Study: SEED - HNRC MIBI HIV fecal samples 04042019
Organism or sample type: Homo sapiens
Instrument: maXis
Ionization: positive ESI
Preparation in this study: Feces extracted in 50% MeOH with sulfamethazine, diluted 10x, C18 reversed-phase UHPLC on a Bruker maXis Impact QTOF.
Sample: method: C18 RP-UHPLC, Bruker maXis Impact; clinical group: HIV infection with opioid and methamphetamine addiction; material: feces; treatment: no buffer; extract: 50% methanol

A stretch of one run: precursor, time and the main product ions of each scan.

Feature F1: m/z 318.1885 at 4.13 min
(91.052 25.6)
(100.073 10.7)
(117.068 14.5)
(127.048 44.7)
(128.056 4.2)
(129.068 17.0)
(131.083 27.5)
(140.051 100.0)
(141.054 11.4)
(142.045 4.2)
(143.084 6.5)
(157.098 20.8)
(171.093 26.0)
(197.090 14.7)
(214.116 39.3)
(215.121 5.0)
(271.142 6.7)

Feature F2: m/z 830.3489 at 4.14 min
(124.075 4.0)
(180.100 100.0)
(181.103 13.8)
(301.151 11.4)
(303.168 78.5)
(304.171 18.5)
(403.094 11.3)
(404.092 5.5)
(528.178 9.2)

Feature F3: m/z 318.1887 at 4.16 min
(91.052 29.6)
(99.017 5.4)
(100.073 9.6)
(117.068 14.4)
(127.048 47.3)
(129.068 14.9)
(131.083 20.4)
(140.051 100.0)
(141.054 7.6)
(143.083 6.2)
(157.099 15.1)
(171.093 23.7)
(197.090 13.2)
(214.117 31.6)
(271.142 5.8)

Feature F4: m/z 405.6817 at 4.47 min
(91.052 21.5)
(98.004 100.0)
(99.015 7.0)
(100.072 7.7)
(116.014 17.0)
(117.067 18.2)
(127.047 73.7)
(128.051 7.6)
(131.083 13.2)
(143.084 7.4)
(159.020 6.4)
(172.040 11.2)
(197.090 24.6)
(203.082 11.7)
(214.116 23.3)
(252.172 10.6)
(260.105 9.8)
(303.114 8.3)
(304.142 10.9)
(361.189 32.3)
(362.196 7.6)
(393.160 9.4)

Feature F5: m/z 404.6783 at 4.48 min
(91.051 9.4)
(98.004 100.0)
(99.016 10.3)
(99.999 5.1)
(100.073 14.6)
(116.014 20.4)
(117.067 12.6)
(127.047 44.9)
(131.082 14.9)
(143.083 5.9)
(154.029 8.4)
(157.099 6.2)
(172.042 13.5)
(197.089 18.2)
(203.080 6.8)
(214.116 22.7)
(252.174 10.7)
(260.105 7.6)
(303.111 4.6)
(304.138 9.3)
(361.192 24.1)
(362.194 5.4)

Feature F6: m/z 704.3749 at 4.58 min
(343.163 82.6)
(344.168 18.3)
(466.240 8.5)
(467.238 13.2)
(591.316 100.0)
(592.317 47.8)
(593.322 6.1)

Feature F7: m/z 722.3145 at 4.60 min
(98.004 16.3)
(140.050 8.7)
(156.046 14.1)
(169.078 29.9)
(187.087 54.0)
(196.053 6.1)
(252.170 9.6)
(295.119 7.1)
(378.215 9.8)
(390.212 6.3)
(421.218 21.3)
(431.227 6.6)
(475.217 31.5)
(476.219 13.7)
(492.239 80.2)
(493.245 19.6)
(494.237 9.2)
(536.230 100.0)
(537.236 29.4)
(538.240 9.4)
(549.265 7.7)
(613.298 6.2)

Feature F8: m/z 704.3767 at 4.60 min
(343.164 84.2)
(344.168 20.2)
(466.232 6.9)
(467.237 10.2)
(468.241 4.2)
(591.316 100.0)
(592.319 42.8)
(593.324 9.8)

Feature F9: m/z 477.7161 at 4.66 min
(91.053 10.7)
(100.075 17.8)
(117.068 14.1)
(127.048 35.2)
(131.083 13.7)
(140.051 100.0)
(141.015 17.4)
(171.092 41.9)
(172.096 16.5)
(197.091 19.6)
(214.047 24.0)
(214.116 29.7)
(230.066 14.6)
(360.039 24.4)
(361.190 27.6)
(362.189 19.9)
(378.051 40.3)
(396.060 19.3)
(428.149 8.5)
(448.257 86.6)
(449.261 19.4)
(464.125 66.9)

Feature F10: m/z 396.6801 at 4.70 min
(91.052 15.4)
(98.004 100.0)
(99.013 7.7)
(100.073 11.7)
(116.014 31.1)
(117.068 12.1)
(127.048 71.4)
(131.083 18.5)
(156.045 18.4)
(157.098 7.4)
(159.020 10.9)
(169.077 6.3)
(187.088 14.1)
(197.090 24.1)
(214.117 34.3)
(252.173 8.9)
(260.103 11.0)
(303.115 7.8)
(304.139 21.4)
(361.189 29.6)
(362.193 6.5)
(393.160 8.6)

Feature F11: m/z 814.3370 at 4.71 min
(442.156 1.3)
(628.256 8.9)
(629.260 3.1)
(641.288 2.9)
(642.288 1.3)
(756.298 24.3)
(757.301 11.3)
(758.297 3.8)
(759.299 1.2)
(814.339 100.0)

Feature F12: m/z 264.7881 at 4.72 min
(84.042 4.5)
(91.052 28.3)
(98.003 17.5)
(99.015 4.5)
(100.073 7.9)
(116.014 62.3)
(117.066 11.7)
(119.070 5.5)
(127.048 20.7)
(129.066 15.5)
(131.086 5.3)
(138.035 100.0)
(139.036 8.9)
(156.045 9.0)
(157.046 5.4)
(157.100 14.0)
(159.021 15.1)
(169.077 15.1)
(197.090 4.8)
(214.113 5.9)
(250.162 6.1)
(260.108 6.5)

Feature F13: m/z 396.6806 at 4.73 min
(91.052 18.7)
(98.004 100.0)
(99.014 9.2)
(100.073 14.3)
(116.014 30.2)
(117.068 16.3)
(127.048 76.2)
(131.083 18.8)
(132.009 25.3)
(140.051 21.7)
(156.046 11.2)
(157.098 7.9)
(159.019 7.9)
(169.078 7.4)
(187.088 9.1)
(197.090 20.0)
(214.116 28.0)
(260.105 7.8)
(303.114 8.5)
(304.140 10.3)
(361.189 23.1)
(362.192 7.4)

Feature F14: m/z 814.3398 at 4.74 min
(628.255 10.7)
(629.261 5.1)
(641.291 4.3)
(642.303 2.0)
(756.298 32.6)
(757.302 13.3)
(758.302 6.5)
(759.295 1.6)
(814.339 100.0)

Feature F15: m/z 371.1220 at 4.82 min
(146.058 100.0)
(147.061 9.8)
(164.068 24.9)
(220.058 23.8)

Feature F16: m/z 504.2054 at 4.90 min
(98.004 12.5)
(100.073 7.8)
(126.019 13.0)
(127.047 34.0)
(131.083 10.5)
(140.050 47.8)
(157.098 12.3)
(171.092 52.1)
(197.091 21.2)
(214.117 30.1)
(288.154 12.5)
(331.187 100.0)
(331.687 52.6)
(332.189 10.5)
(339.264 8.4)
(340.270 10.4)
(358.206 9.2)
(361.190 25.1)
(448.257 57.6)
(449.263 25.7)
(465.284 37.0)
(466.281 11.3)

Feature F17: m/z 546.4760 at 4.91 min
(89.057 37.0)
(102.065 13.0)
(111.070 5.3)
(124.077 22.8)
(133.083 35.2)
(137.060 6.6)
(144.075 31.1)
(146.090 15.1)
(152.055 9.8)
(166.089 30.9)
(174.071 6.3)
(177.110 24.2)
(188.100 8.9)
(210.112 6.0)
(221.137 9.0)
(232.122 5.7)
(331.168 6.0)
(393.207 8.3)
(437.236 9.0)
(481.261 8.9)
(544.203 5.4)
(544.266 100.0)

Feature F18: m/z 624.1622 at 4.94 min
(540.004 10.2)
(622.028 100.0)

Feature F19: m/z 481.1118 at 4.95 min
(137.060 11.9)
(148.050 12.1)
(162.065 19.9)
(245.046 10.0)
(273.037 35.2)
(274.043 9.3)
(285.036 16.1)
(301.035 27.9)
(302.040 32.8)
(303.047 16.8)
(311.053 7.9)
(339.047 13.9)
(403.074 8.1)
(431.078 38.3)
(432.078 7.8)
(448.074 7.5)
(451.103 39.1)
(452.103 11.5)
(463.101 97.9)
(464.105 31.4)
(465.109 7.8)
(481.113 100.0)

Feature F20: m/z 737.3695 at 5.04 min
(131.083 5.3)
(171.092 4.0)
(448.261 15.8)
(465.289 14.0)
(480.218 4.0)
(491.201 4.1)
(491.264 28.8)
(492.212 8.1)
(492.269 9.1)
(509.274 7.0)
(567.281 100.0)
(568.283 37.0)
(569.280 7.3)
(616.288 4.9)

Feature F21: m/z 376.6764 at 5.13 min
(145.098 11.2)
(146.103 6.3)
(159.114 8.3)
(160.119 6.6)
(186.134 5.7)
(199.145 6.2)
(200.151 7.8)
(212.150 4.7)
(213.162 8.7)
(214.166 11.8)
(227.177 5.0)
(228.145 4.9)
(228.179 8.9)
(240.180 9.8)
(245.152 5.1)
(246.154 8.6)
(254.203 5.9)
(255.204 16.4)
(256.211 4.9)
(274.187 5.2)
(356.265 100.0)
(357.268 15.3)

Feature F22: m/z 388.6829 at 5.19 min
(91.052 20.3)
(98.004 100.0)
(99.014 9.9)
(100.073 15.7)
(116.014 51.3)
(117.067 16.0)
(127.048 85.5)
(129.067 7.1)
(131.083 19.3)
(140.051 67.3)
(141.054 6.2)
(157.099 8.9)
(159.020 15.1)
(171.093 23.6)
(197.090 21.4)
(214.117 31.6)
(252.172 7.2)
(260.104 16.5)
(303.114 15.1)
(304.140 19.7)
(361.189 25.4)
(362.191 7.4)

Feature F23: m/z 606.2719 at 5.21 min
(98.004 100.0)
(127.047 14.0)
(131.085 13.6)
(140.050 27.4)
(171.094 14.6)
(197.090 19.7)
(214.116 35.2)
(304.142 46.4)
(332.146 16.3)
(361.188 21.5)
(446.245 18.0)
(448.260 56.5)
(449.264 22.3)
(463.269 17.8)
(465.284 21.8)
(466.285 13.7)
(491.270 18.4)
(509.274 20.1)
(510.283 18.8)
(545.259 38.3)
(562.283 21.1)
(606.276 58.4)

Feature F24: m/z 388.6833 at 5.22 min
(91.052 22.9)
(98.004 100.0)
(99.014 10.4)
(100.073 14.5)
(116.014 50.3)
(117.068 17.3)
(127.048 81.2)
(128.051 6.2)
(129.068 6.9)
(131.083 19.7)
(140.051 64.6)
(143.083 6.9)
(157.099 8.3)
(159.020 14.2)
(171.093 21.3)
(197.090 19.7)
(214.116 27.3)
(252.173 6.9)
(260.104 12.6)
(303.115 14.6)
(304.139 15.4)
(361.190 22.2)

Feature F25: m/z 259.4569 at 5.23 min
(70.993 6.1)
(86.004 5.1)
(91.052 29.1)
(98.003 34.5)
(99.015 8.2)
(100.073 11.2)
(116.014 64.4)
(117.067 8.9)
(127.048 16.3)
(128.058 4.9)
(129.067 11.6)
(131.084 8.0)
(140.051 100.0)
(141.054 8.4)
(157.098 4.5)
(159.019 14.6)
(171.092 13.9)

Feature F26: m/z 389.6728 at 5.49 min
(70.992 11.7)
(91.051 5.3)
(98.003 74.8)
(99.007 12.0)
(116.013 6.6)
(117.067 7.3)
(120.077 8.1)
(131.083 8.2)
(140.050 100.0)
(141.052 6.6)
(142.046 7.4)
(153.064 5.6)
(171.093 36.1)
(197.072 62.4)
(198.083 24.0)
(252.113 31.8)
(252.172 6.9)
(253.114 6.2)
(253.176 6.9)
(341.158 9.0)

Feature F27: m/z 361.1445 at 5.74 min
(70.994 6.6)
(91.050 5.0)
(98.003 44.9)
(117.068 6.7)
(131.083 10.3)
(140.051 100.0)
(141.054 6.2)
(142.044 4.3)
(171.093 19.6)
(197.069 5.5)
(252.171 13.3)
(253.175 5.3)
(332.144 4.5)

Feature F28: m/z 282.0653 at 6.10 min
(74.929 24.4)
(143.002 18.9)
(202.062 39.9)
(226.079 13.6)
(230.057 59.2)
(232.068 16.4)
(245.047 33.1)
(258.075 15.7)
(260.068 100.0)
(261.072 13.6)
(273.039 23.4)

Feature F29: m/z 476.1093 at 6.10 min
(262.085 11.1)
(344.045 7.4)
(356.015 4.1)
(362.054 5.1)
(374.030 4.1)
(387.034 4.3)
(389.018 9.5)
(390.013 5.1)
(429.130 5.9)
(473.114 100.0)
(474.115 24.2)

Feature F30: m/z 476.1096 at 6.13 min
(165.086 4.4)
(262.089 7.4)
(344.047 13.3)
(356.014 5.1)
(362.056 4.7)
(387.043 7.4)
(389.017 8.2)
(390.011 12.2)
(392.037 4.6)
(429.124 6.5)
(473.111 100.0)
(474.117 29.0)

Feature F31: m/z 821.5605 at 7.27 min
(86.094 2.4)
(355.259 2.8)
(644.019 2.4)
(821.555 100.0)

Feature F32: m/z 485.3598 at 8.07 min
(128.951 5.1)
(485.360 100.0)

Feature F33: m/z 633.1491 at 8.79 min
(208.033 1.1)
(223.068 1.0)
(224.065 1.7)
(225.057 1.7)
(242.849 1.1)
(266.997 1.2)
(285.010 1.5)
(299.065 1.2)
(301.054 1.5)
(342.016 1.2)
(355.065 1.7)
(356.076 2.4)
(357.067 6.2)
(358.066 1.3)
(633.150 100.0)

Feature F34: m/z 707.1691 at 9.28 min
(184.076 1.0)
(184.887 1.1)
(266.994 1.4)
(268.990 1.0)
(281.055 1.7)
(300.064 1.1)
(355.066 1.6)
(357.067 1.9)
(358.075 1.0)
(359.055 1.1)
(372.105 1.0)
(373.098 1.3)
(446.715 1.0)
(707.169 100.0)

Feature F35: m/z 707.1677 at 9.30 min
(284.816 4.5)
(707.167 100.0)

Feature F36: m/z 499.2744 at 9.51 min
(184.887 4.6)
(497.279 5.3)
(499.273 100.0)

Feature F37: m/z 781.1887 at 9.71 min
(184.886 2.8)
(223.063 1.7)
(268.994 1.8)
(283.054 1.6)
(284.809 1.4)
(285.010 1.3)
(287.010 1.6)
(299.062 1.9)
(341.017 1.1)
(342.772 2.4)
(343.016 1.5)
(355.071 2.9)
(356.074 2.1)
(357.070 3.2)
(359.028 1.1)
(360.030 1.1)
(361.023 2.4)
(446.721 1.1)
(781.189 100.0)

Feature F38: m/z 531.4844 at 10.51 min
(80.945 9.9)
(158.961 13.9)
(175.039 3.7)
(184.890 4.3)
(196.863 3.7)
(200.950 6.4)
(226.951 9.1)
(531.486 100.0)

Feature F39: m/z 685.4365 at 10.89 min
(685.437 100.0)
